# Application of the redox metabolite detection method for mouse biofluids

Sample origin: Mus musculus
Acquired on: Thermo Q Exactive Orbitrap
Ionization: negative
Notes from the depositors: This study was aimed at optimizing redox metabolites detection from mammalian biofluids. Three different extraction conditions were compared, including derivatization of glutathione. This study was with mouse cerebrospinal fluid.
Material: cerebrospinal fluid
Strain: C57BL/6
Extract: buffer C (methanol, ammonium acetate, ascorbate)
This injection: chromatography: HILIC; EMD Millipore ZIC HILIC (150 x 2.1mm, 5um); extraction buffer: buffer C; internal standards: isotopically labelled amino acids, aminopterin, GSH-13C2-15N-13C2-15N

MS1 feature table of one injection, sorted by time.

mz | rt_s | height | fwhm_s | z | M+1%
409.043 | 557 | 2.2e5 | 4 | - | -
392.065 | 557 | 2.2e5 | 4 | - | -
361.101 | 557 | 1.9e5 | 4 | - | -
231.063 | 557 | 1.8e5 | 4 | - | -
153.997 | 557 | 1.8e5 | 30 | - | -
533.060 | 557 | 1.6e5 | 3 | - | -
351.035 | 557 | 1.5e5 | 21 | - | -
363.038 | 557 | 1.3e5 | 4 | - | -
265.021 | 557 | 1.3e5 | 4 | - | -
347.044 | 557 | 1.2e5 | 4 | - | -
264.161 | 557 | 1.1e5 | 4 | - | -
459.088 | 559 | 2.6e4 | 13 | - | -
339.201 | 559 | 2.3e5 | 4 | - | -
339.058 | 559 | 1.1e5 | 4 | - | -
223.029 | 560 | 1.3e5 | 4 | - | -
383.047 | 560 | 1.0e5 | 4 | - | -
377.043 | 560 | 8.2e4 | 10 | - | -
231.051 | 560 | 7.5e4 | 9 | - | -
151.041 | 562 | 1.6e5 | 36 | - | -
570.047 | 562 | 9.9e4 | 6 | - | -
237.125 | 562 | 9.7e4 | 4 | - | -
361.023 | 562 | 6.8e4 | 7 | - | -
337.090 | 563 | 2.2e5 | 17 | - | -
239.060 | 563 | 1.2e5 | 6 | - | -
262.076 | 563 | 6.5e4 | 6 | - | -
551.070 | 563 | 6.2e4 | 6 | - | -
516.236 | 563 | 5.3e4 | 4 | - | -
535.103 | 563 | 4.9e4 | 4 | - | -
275.041 | 563 | 4.7e4 | 6 | - | -
362.085 | 563 | 4.5e4 | 4 | - | -
254.005 | 563 | 4.1e4 | 3 | - | -
327.035 | 565 | 2.1e5 | 13 | 1 | 15
347.043 | 565 | 2.1e5 | 4 | - | -
251.053 | 565 | 1.9e5 | 10 | - | -
390.050 | 565 | 1.5e5 | 4 | - | -
349.043 | 565 | 1.4e5 | 18 | - | -
409.044 | 565 | 1.3e5 | 3 | - | -
154.999 | 565 | 1.2e5 | 30 | - | -
390.038 | 565 | 1.2e5 | 6 | - | -
587.051 | 565 | 1.1e5 | 11 | - | -
